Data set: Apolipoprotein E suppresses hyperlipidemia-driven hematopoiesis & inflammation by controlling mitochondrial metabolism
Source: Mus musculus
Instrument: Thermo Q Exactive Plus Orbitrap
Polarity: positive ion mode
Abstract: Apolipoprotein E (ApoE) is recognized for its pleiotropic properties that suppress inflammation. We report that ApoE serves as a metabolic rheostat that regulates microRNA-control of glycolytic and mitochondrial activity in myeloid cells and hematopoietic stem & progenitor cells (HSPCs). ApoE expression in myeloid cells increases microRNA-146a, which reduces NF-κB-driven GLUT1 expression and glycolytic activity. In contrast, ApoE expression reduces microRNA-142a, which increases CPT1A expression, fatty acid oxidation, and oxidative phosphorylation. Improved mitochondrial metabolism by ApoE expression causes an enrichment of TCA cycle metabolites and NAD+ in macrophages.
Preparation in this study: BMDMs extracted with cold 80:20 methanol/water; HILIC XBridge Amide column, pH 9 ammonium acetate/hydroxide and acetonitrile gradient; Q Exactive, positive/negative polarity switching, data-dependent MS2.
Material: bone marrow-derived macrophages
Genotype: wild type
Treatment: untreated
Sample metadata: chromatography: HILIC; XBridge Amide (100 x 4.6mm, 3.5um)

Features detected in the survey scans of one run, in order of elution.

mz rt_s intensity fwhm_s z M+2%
366.5482 457 5.5e4 34 - -
871.0747 458 1.4e5 36 - -
417.5546 458 9.1e4 26 - -
473.5533 458 8.7e4 24 - -
180.1016 458 7.4e4 17 - -
302.1958 460 6.5e5 52 - -
554.0562 460 4.8e5 48 - -
358.2066 460 3.1e5 10 1 -
120.1018 460 2.0e5 9 - -
662.0582 460 1.6e5 29 - -
174.1124 460 1.3e5 14 - -
715.1121 460 1.3e5 12 - -
192.1017 460 1.1e5 31 - -
713.1295 460 1.0e5 27 - -
389.0560 460 1.0e5 53 - -
112.0504 460 9.0e4 31 - -
715.1268 460 8.3e4 20 - -
873.5667 460 5.6e4 9 - -
717.1232 460 4.9e4 24 - -
446.0532 462 7.6e5 50 1 -
605.0618 462 3.5e5 27 - -
179.0403 462 3.0e5 57 - -
873.0726 462 2.4e5 29 - -
872.0733 462 2.1e5 46 - -
445.0545 462 2.1e5 26 - -
609.0558 462 1.5e5 48 1 -
79.6711 462 1.0e5 48 - -
711.1319 462 9.1e4 26 - -
505.0471 462 8.2e4 22 - -
90.0913 463 7.5e5 10 - -
721.0532 463 7.3e5 50 1 29
552.0600 463 5.9e5 48 - -
499.0563 463 5.8e5 48 - -
79.4505 463 4.1e5 48 - -
555.0550 463 3.0e5 31 - -
874.0713 463 2.5e5 48 1 65
79.6724 463 2.0e5 29 - -
604.0643 463 1.6e5 34 - -
418.5533 463 1.3e5 24 - -
656.0675 463 9.7e4 46 - -
714.5632 463 8.7e4 27 - -
552.5585 463 7.2e4 26 - -
449.0477 463 6.6e4 24 - -
289.0408 463 6.1e4 27 - -
558.0494 463 5.9e4 22 - -
416.5558 463 4.7e4 15 - -
707.0740 465 1.2e6 48 - -
338.0497 465 9.5e5 55 - -
137.0708 465 5.8e5 10 - -
553.0584 465 5.2e5 50 - -
79.2286 465 4.9e5 48 - -
336.0527 465 4.6e5 48 - -
501.0534 465 4.4e5 48 - -
551.0613 465 4.3e5 48 - -
79.0068 465 4.2e5 29 - -
393.0500 465 2.8e5 53 - -
79.2273 465 2.5e5 31 - -
79.0054 465 2.3e5 48 - -
79.4492 465 2.2e5 29 - -
78.7849 465 2.0e5 29 - -
556.0529 465 2.0e5 50 - -
450.0474 465 1.9e5 31 - -
660.0613 465 1.7e5 50 - -
658.0646 465 1.7e5 46 - -
411.1214 465 1.5e5 9 - -
495.0622 465 1.5e5 48 - -
395.0471 465 1.3e5 48 - -
78.7835 465 1.0e5 48 - -
664.0562 465 8.5e4 48 - -
79.8943 465 7.1e4 26 - -
201.1120 465 4.7e4 17 - -
90.0549 467 1.4e6 17 - -
444.0562 467 6.2e5 51 - -
607.0587 467 3.1e5 29 - -
391.0530 467 2.7e5 50 - -
285.0466 467 2.4e5 51 - -
442.0591 467 2.3e5 50 - -
606.0613 467 2.2e5 46 - -
173.0920 467 2.0e5 29 - -
283.0495 467 1.5e5 55 - -
303.1991 467 1.2e5 47 - -
364.5510 467 7.2e4 24 - -
474.5513 467 6.6e4 24 - -
712.5648 467 6.4e4 22 - -
234.1489 467 5.4e4 22 - -
397.0441 467 5.3e4 26 - -
148.0796 467 5.1e4 20 - -
460.1204 469 1.0e6 10 1 9
314.1806 469 4.8e5 8 1 -
448.0503 469 4.5e5 50 - -
159.0650 469 1.6e5 12 - -
319.1361 469 1.4e5 7 - -
197.0919 469 1.2e5 29 - -
132.0847 469 8.9e4 20 - -
297.1542 469 6.8e4 7 - -
218.1277 469 6.4e4 10 - -
132.0972 470 4.6e5 27 - -
132.0977 470 4.5e5 14 - -
137.0457 470 2.2e5 49 - -
250.1800 470 1.9e5 9 - -
